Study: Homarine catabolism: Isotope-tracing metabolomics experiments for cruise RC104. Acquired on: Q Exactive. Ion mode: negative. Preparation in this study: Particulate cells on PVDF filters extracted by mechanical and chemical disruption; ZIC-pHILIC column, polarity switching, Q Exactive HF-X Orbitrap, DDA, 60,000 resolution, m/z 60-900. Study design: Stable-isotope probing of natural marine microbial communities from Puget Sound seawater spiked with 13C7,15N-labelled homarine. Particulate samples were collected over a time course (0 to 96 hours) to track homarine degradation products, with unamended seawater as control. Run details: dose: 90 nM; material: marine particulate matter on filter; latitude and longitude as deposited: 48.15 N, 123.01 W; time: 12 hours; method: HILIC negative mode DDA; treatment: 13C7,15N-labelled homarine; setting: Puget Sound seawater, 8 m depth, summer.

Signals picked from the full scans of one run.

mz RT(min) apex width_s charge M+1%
155.8647 10.47 1.5e4 14 - -
91.9654 10.47 1.5e4 23 - -
119.0337 10.47 1.4e4 15 - -
129.0909 10.47 1.2e4 19 - -
171.8310 10.49 3.4e4 20 - -
210.9311 10.49 1.9e4 27 - -
148.8627 10.51 7.7e4 54 - -
96.9208 10.51 7.3e4 22 - -
290.0727 10.51 1.6e4 9 - -
99.9689 10.53 5.8e4 59 - -
136.8797 10.53 3.5e4 55 - -
166.8343 10.53 2.9e4 27 - -
240.7892 10.53 2.9e4 29 - -
61.0040 10.53 2.3e4 11 - -
212.0185 10.53 1.6e4 20 - -
284.2675 10.53 1.4e4 16 - -
123.7029 10.53 1.3e4 64 - -
473.2821 10.53 1.1e4 10 - -
291.0666 10.55 3.7e4 17 - -
62.9841 10.55 3.4e4 50 - -
105.0180 10.55 3.1e4 31 - -
116.0341 10.55 2.8e4 52 - -
199.0040 10.55 2.1e4 15 - -
72.9918 10.55 1.3e4 13 - -
164.8385 10.57 6.9e4 38 - -
167.0122 10.57 5.3e4 43 - -
96.9758 10.57 3.2e4 7 - -
130.9950 10.57 1.6e4 30 - -
174.8275 10.57 1.5e4 23 - -
61.0167 10.60 8.5e4 7 - -
116.0027 10.60 4.6e4 34 - -
253.0926 10.60 3.2e4 17 - -
121.0282 10.60 2.5e4 61 - -
219.0449 10.61 3.5e4 11 - -
213.8621 10.61 1.6e4 6 - -
97.0186 10.61 1.6e4 12 - -
100.9698 10.63 3.4e4 57 - -
172.9101 10.63 2.7e4 37 - -
181.0709 10.63 2.4e4 19 - -
96.7222 10.63 2.2e4 30 - -
173.8283 10.63 1.9e4 28 - -
174.8278 10.63 1.7e4 7 - -
128.9180 10.63 1.4e4 7 - -
217.0479 10.65 6.5e4 18 - -
157.0509 10.65 5.7e4 5 - -
112.9843 10.65 4.5e4 42 - -
159.0664 10.65 3.3e4 16 - -
61.0363 10.65 2.5e4 24 - -
98.9476 10.65 1.3e4 10 - -
116.9164 10.67 2.2e4 24 - -
273.1203 10.67 2.2e4 17 - -
205.8491 10.67 1.6e4 6 - -
171.8308 10.69 3.8e4 10 - -
188.8470 10.69 3.3e4 28 - -
87.0074 10.69 2.8e4 90 - -
132.0290 10.69 1.7e4 29 - -
184.0065 10.71 3.6e4 68 - -
246.1092 10.71 3.1e4 39 - -
96.9531 10.71 2.8e4 11 - -
96.9508 10.71 2.5e4 73 - -
238.7920 10.71 1.7e4 21 - -
61.9780 10.71 1.6e4 21 - -
154.0864 10.71 1.3e4 10 - -
61.9980 10.73 2.7e4 22 - -
128.9980 10.73 1.9e4 58 - -
293.1757 10.73 1.9e4 31 - -
246.0462 10.73 1.7e4 13 - -
202.8597 10.73 1.6e4 13 - -
135.8936 10.73 1.6e4 34 - -
130.0498 10.76 2.1e4 22 - -
130.9158 10.76 1.3e4 15 - -
90.0084 10.77 5.7e4 7 - -
159.0664 10.77 4.4e4 6 - -
137.9439 10.77 4.0e4 32 - -
116.0241 10.77 3.6e4 11 - -
169.9164 10.77 3.2e4 47 - -
165.0773 10.77 3.1e4 12 - -
171.9136 10.77 2.2e4 50 - -
89.0132 10.77 2.2e4 6 - -
282.7705 10.77 2.2e4 29 - -
96.0554 10.77 1.4e4 8 - -
96.9759 10.79 4.3e4 17 - -
223.8152 10.79 2.5e4 26 - -
248.9730 10.79 1.4e4 25 - -
214.8585 10.81 7.4e4 38 - -
190.8763 10.81 5.2e4 38 - -
96.9527 10.81 3.8e4 18 - -
74.9606 10.81 3.6e4 47 - -
186.8500 10.81 3.0e4 7 - -
166.0807 10.81 2.7e4 25 - -
96.9863 10.81 2.6e4 35 - -
97.2155 10.81 2.4e4 11 - -
314.9052 10.81 1.6e4 14 - -
139.9409 10.81 1.6e4 6 - -
123.7031 10.81 1.2e4 21 - -
166.0744 10.83 3.2e4 29 - -
164.8369 10.83 3.1e4 25 - -
175.0616 10.83 2.9e4 13 - -
159.0665 10.83 2.9e4 10 - -
284.7676 10.83 2.9e4 21 - -
102.0184 10.83 2.7e4 23 - -
160.0506 10.83 2.0e4 16 - -
95.9845 10.83 1.7e4 29 - -
76.9577 10.83 1.5e4 43 - -
171.8310 10.85 3.9e4 9 - -
227.8094 10.85 3.4e4 20 - -
61.0187 10.87 3.6e4 11 - -
216.8557 10.87 3.4e4 36 - -
138.0185 10.87 2.3e4 44 - -
170.8808 10.87 2.2e4 42 - -
96.7224 10.87 2.0e4 19 - -
156.9072 10.87 1.6e4 6 - -
264.8043 10.87 1.4e4 10 - -
132.0290 10.87 1.4e4 14 - -
220.8258 10.87 1.4e4 21 - -
61.9781 10.87 1.2e4 32 - -
123.6575 10.87 1.1e4 20 - -
208.8423 10.90 6.7e4 36 - -
190.8442 10.90 2.5e4 33 - -
222.8229 10.90 2.1e4 21 - -
61.0031 10.90 1.9e4 17 - -
215.8592 10.90 1.9e4 18 - -
212.8612 10.92 5.7e4 44 - -
189.8797 10.92 4.0e4 36 - -
187.8826 10.92 2.4e4 73 - -
205.8490 10.92 2.2e4 9 - -
119.0338 10.92 1.3e4 31 - -
228.8057 10.94 6.6e4 22 - -
95.9564 10.94 4.0e4 42 - -
207.8460 10.94 3.0e4 27 - -
168.8312 10.94 2.6e4 26 - -
230.8030 10.94 2.5e4 22 - -
199.0040 10.94 2.4e4 16 - -
192.8733 10.94 2.2e4 23 - -
98.9476 10.94 2.0e4 14 - -
284.7996 10.94 1.6e4 21 - -
282.8025 10.94 1.5e4 11 - -
161.9018 10.96 3.6e4 41 - -
186.8904 10.96 3.2e4 24 - -
210.8396 10.96 2.1e4 43 - -
242.7862 10.96 2.0e4 34 - -
172.8311 10.98 2.7e4 15 - -
185.9271 10.98 1.9e4 31 - -
286.1062 10.98 1.9e4 9 - -
204.8568 10.98 1.5e4 18 - -
238.7921 10.98 1.3e4 10 - -
61.1149 11.00 6.4e4 5 - -
167.0123 11.00 1.9e4 6 - -
159.0661 11.00 1.9e4 9 - -
204.8481 11.01 5.8e4 37 - -
166.8342 11.01 4.0e4 28 - -
246.8701 11.01 2.2e4 7 - -
61.0365 11.01 2.1e4 10 - -
210.9311 11.01 1.8e4 9 - -
155.8646 11.01 1.4e4 19 - -
84.0190 11.04 1.3e4 19 - -
184.8933 11.06 4.0e4 33 - -
166.8357 11.06 4.0e4 20 - -
226.9067 11.06 3.3e4 15 - -
217.0294 11.06 2.7e4 13 - -
108.9007 11.06 2.6e4 5 - -
159.8442 11.06 1.6e4 13 - -
202.8597 11.06 1.5e4 12 - -
248.8673 11.06 1.2e4 14 - -
215.0320 11.08 5.5e4 16 - -
96.9533 11.08 4.1e4 16 - -
121.0283 11.08 3.1e4 26 - -
65.9972 11.08 2.1e4 10 - -
244.8729 11.08 1.4e4 19 - -
138.0298 11.08 1.2e4 7 - -
61.1150 11.11 8.5e4 6 - -
110.9332 11.11 6.5e4 36 - -
228.9039 11.11 3.8e4 13 - -
138.8590 11.11 2.3e4 44 - -
230.9011 11.11 2.1e4 11 - -
189.0774 11.11 1.1e4 9 - -
171.8316 11.12 3.2e4 10 - -
128.0341 11.12 3.2e4 27 - -
61.9981 11.12 2.6e4 10 - -
150.9175 11.12 1.7e4 15 - -
227.9073 11.12 1.6e4 16 - -
118.9505 11.12 1.6e4 31 - -
229.9043 11.12 1.6e4 14 - -
152.9467 11.14 6.0e4 19 1 14
158.8457 11.14 4.6e4 21 - -
172.8312 11.14 3.9e4 10 - -
161.8414 11.14 3.4e4 14 - -
153.8676 11.14 1.6e4 37 - -
208.9084 11.14 1.4e4 10 - -
176.8252 11.14 1.3e4 14 - -
166.9270 11.16 5.3e4 14 - -
168.9243 11.16 1.8e4 16 - -
173.8282 11.16 1.7e4 13 - -
209.9414 11.16 1.2e4 9 - -
268.8967 11.16 1.2e4 5 - -
136.8620 11.19 8.4e4 26 - -
208.9404 11.19 4.4e4 10 - -
151.9502 11.19 3.6e4 20 - -
201.8014 11.19 3.3e4 14 - -
224.9180 11.19 2.3e4 7 - -
92.0492 11.19 2.1e4 14 - -
190.9422 11.19 2.0e4 5 - -
193.8149 11.19 1.8e4 13 - -
116.8983 11.19 1.2e4 24 - -
119.0239 11.19 1.2e4 17 - -
210.9379 11.21 2.6e4 10 - -
87.0438 11.23 5.0e4 97 - -
94.9629 11.23 3.3e4 16 - -
212.0187 11.23 2.8e4 16 - -
212.1322 11.23 2.6e4 18 - -
140.9182 11.23 1.7e4 32 - -
116.9583 11.23 1.6e4 17 - -
230.9543 11.25 1.6e4 7 - -
96.9105 11.25 1.5e4 20 - -
61.1150 11.27 6.4e4 15 - -
211.2789 11.27 3.7e4 24 - -
156.9385 11.27 1.6e4 36 - -
238.9482 11.27 1.5e4 12 - -
261.9129 11.27 1.2e4 11 - -
143.0703 11.27 1.1e4 13 - -
157.9967 11.30 1.8e4 18 - -
102.9874 11.30 1.8e4 69 - -
253.9240 11.30 1.5e4 11 - -
264.9429 11.30 1.3e4 11 - -
118.0497 11.30 1.2e4 30 - -
243.0984 11.30 1.1e4 13 - -
155.9993 11.32 5.4e4 143 - -
115.0388 11.32 2.7e4 22 - -
163.9864 11.32 1.4e4 12 - -
105.9881 11.34 1.4e4 32 - -
123.9008 11.37 5.5e4 111 - -
85.0282 11.37 4.5e4 29 - -
95.9748 11.39 6.5e4 27 - -
212.2380 11.39 2.5e4 7 - -
171.0055 11.41 4.2e4 17 - -
98.9477 11.41 3.5e4 65 - -
116.9273 11.41 3.2e4 90 - -
94.9628 11.41 2.7e4 9 - -
101.0231 11.41 2.3e4 35 - -
221.1540 11.41 1.7e4 21 - -
117.0908 11.41 1.4e4 18 - -
160.9533 11.41 1.4e4 33 - -
318.0957 11.43 4.2e4 14 - -
152.9702 11.43 3.2e4 18 - -
142.9161 11.43 1.8e4 43 - -
82.9528 11.43 1.7e4 16 - -
211.0664 11.43 1.4e4 10 - -
212.1311 11.46 4.4e4 50 - -
125.8991 11.46 2.2e4 54 - -
171.1381 11.46 2.0e4 47 - -
103.9189 11.46 1.8e4 21 - -
88.0391 11.48 8.6e4 26 - -
211.2789 11.48 7.0e4 11 - -
212.8744 11.48 6.9e4 11 - -
73.0282 11.48 2.9e4 62 - -
270.0654 11.48 2.7e4 35 - -
212.1231 11.48 2.6e4 28 - -
192.9504 11.48 2.1e4 14 - -
113.0231 11.48 1.2e4 22 - -
116.8985 11.48 1.2e4 16 - -
141.0003 11.49 8.0e4 43 - -
157.1224 11.49 4.8e4 68 - -
143.1066 11.49 4.5e4 43 - -
283.6359 11.49 4.0e4 197 - -
92.0492 11.49 3.8e4 147 - -
210.0590 11.49 3.7e4 45 - -
78.9656 11.49 2.1e4 25 - -
157.0608 11.49 1.7e4 14 - -
95.2188 11.49 1.4e4 12 - -
166.9514 11.49 1.3e4 12 - -
123.6631 11.49 1.2e4 18 - -
123.7084 11.49 1.2e4 17 - -
154.9463 11.51 5.8e4 9 - -
235.9532 11.51 4.7e4 11 - -
212.0162 11.51 4.0e4 6 - -
71.0125 11.51 3.7e4 37 - -
150.9370 11.51 3.3e4 20 - -
173.9566 11.51 3.0e4 6 - -
77.9683 11.51 2.7e4 22 - -
195.9466 11.51 1.5e4 22 - -
156.0556 11.51 1.4e4 9 - -
194.9693 11.51 1.4e4 21 - -
200.9529 11.51 1.3e4 22 - -
131.0351 11.54 7.1e4 6 - -
61.0168 11.54 6.9e4 10 - -
121.0507 11.54 6.7e4 8 - -
158.0073 11.54 5.7e4 163 - -
153.9614 11.54 2.4e4 13 - -
208.9342 11.54 2.4e4 13 - -
116.0241 11.54 2.2e4 40 - -
61.0027 11.54 1.6e4 20 - -
119.0602 11.54 1.5e4 15 - -
75.0074 11.56 7.4e4 50 - -
110.0347 11.56 4.8e4 42 - -
107.0238 11.56 4.7e4 15 - -
99.0187 11.56 4.7e4 118 - -
90.0084 11.56 3.7e4 18 - -
93.0081 11.56 3.2e4 14 - -
113.0344 11.56 2.4e4 14 - -
283.6311 11.56 2.2e4 195 - -
235.1208 11.56 2.1e4 58 - -
140.0454 11.56 2.0e4 21 - -
107.0367 11.56 1.5e4 40 - -
108.0383 11.56 1.3e4 10 - -
139.0502 11.58 1.2e4 22 - -
212.1324 11.60 4.0e4 17 - -
208.9492 11.60 3.0e4 37 - -
331.1145 11.60 2.2e4 16 - -
61.0256 11.60 2.0e4 32 - -
203.9356 11.60 1.7e4 27 - -
106.9424 11.60 1.4e4 17 - -
191.9748 11.62 7.2e4 95 - -
212.0174 11.62 4.5e4 26 - -
61.9980 11.62 2.9e4 38 - -
166.0217 11.62 2.0e4 24 - -
257.9468 11.62 1.8e4 9 - -
116.0058 11.62 1.7e4 37 - -
100.9448 11.62 1.6e4 33 - -
129.0909 11.64 2.8e4 44 - -
61.0034 11.64 1.6e4 48 - -
118.0034 11.64 1.5e4 79 - -
94.0285 11.64 1.4e4 32 - -
114.9850 11.64 1.3e4 39 - -
164.0455 11.64 1.2e4 8 - -
61.0361 11.66 3.6e4 50 - -
90.9322 11.66 2.4e4 46 - -
105.9881 11.66 1.4e4 39 - -
302.0271 11.66 1.3e4 11 - -
212.0328 11.66 1.2e4 8 - -
211.2789 11.68 6.4e4 15 - -
146.0964 11.68 2.3e4 24 - -
284.2674 11.68 1.7e4 102 - -
211.0665 11.68 1.4e4 18 - -
185.0409 11.70 1.8e4 16 - -
212.0253 11.70 1.8e4 43 - -
94.9733 11.70 1.5e4 6 - -
261.9129 11.70 1.4e4 9 - -
61.9839 11.70 1.3e4 16 - -
118.0496 11.70 1.2e4 13 - -
168.0144 11.70 1.2e4 6 - -
173.0450 11.72 1.9e4 29 - -
129.0545 11.72 1.9e4 54 - -
241.9228 11.72 1.8e4 24 - -
288.9086 11.72 1.6e4 9 - -
264.9104 11.72 1.4e4 28 - -
164.0819 11.72 1.3e4 27 - -
131.0351 11.74 6.6e4 16 - -
107.0431 11.74 6.2e4 36 - -
157.0509 11.74 6.2e4 5 - -
121.0395 11.74 3.8e4 6 - -
146.0712 11.74 2.8e4 18 - -
202.0727 11.74 2.7e4 20 - -
132.0191 11.74 1.4e4 9 - -
61.9901 11.74 1.2e4 12 - -
95.0601 11.74 1.2e4 9 - -
238.9482 11.76 1.7e4 38 - -
76.9867 11.76 1.2e4 6 - -
109.0758 11.78 1.2e4 9 - -
171.0190 11.78 1.2e4 12 - -
61.1150 11.81 8.5e4 10 - -
288.9577 11.81 1.6e4 28 - -
132.9931 11.81 1.2e4 9 - -
148.0505 11.82 7.8e4 43 - -
107.0238 11.82 5.0e4 15 - -
175.0616 11.82 3.1e4 18 - -
302.9212 11.82 1.4e4 37 - -
211.7862 11.82 1.3e4 11 - -
163.0615 11.84 5.2e4 22 - -
66.0084 11.84 2.9e4 18 - -
125.0344 11.84 2.9e4 11 - -
127.0501 11.84 2.7e4 20 - -
166.0612 11.84 2.0e4 22 - -
173.0824 11.84 1.9e4 13 - -
150.0299 11.84 1.7e4 28 - -
138.0297 11.84 1.5e4 22 - -
264.9427 11.84 1.2e4 22 - -
131.0451 11.86 2.3e4 9 - -
263.9115 11.86 2.3e4 47 - -
258.9439 11.86 2.2e4 41 - -
310.8972 11.86 1.1e4 8 - -
135.9815 11.88 3.4e4 132 - -
162.0663 11.88 3.4e4 27 - -
220.9441 11.88 1.8e4 12 - -
264.4119 11.88 1.6e4 33 - -
161.0823 11.88 1.4e4 40 - -
211.9115 11.90 5.3e4 8 - -
212.2361 11.90 4.1e4 6 - -
261.9129 11.90 2.4e4 13 - -
322.9180 11.90 1.6e4 13 - -
82.9528 11.90 1.6e4 24 - -
215.0821 11.90 1.6e4 82 - -
187.0612 11.90 1.2e4 58 - -
319.8849 11.90 1.2e4 15 - -
274.9089 11.90 1.1e4 8 - -
199.9564 11.90 1.1e4 13 - -
61.0170 11.92 7.2e4 6 - -
165.0772 11.92 1.6e4 19 - -
316.9012 11.92 1.3e4 25 - -
200.9530 11.92 1.3e4 13 - -
93.0332 11.94 8.5e4 169 - -
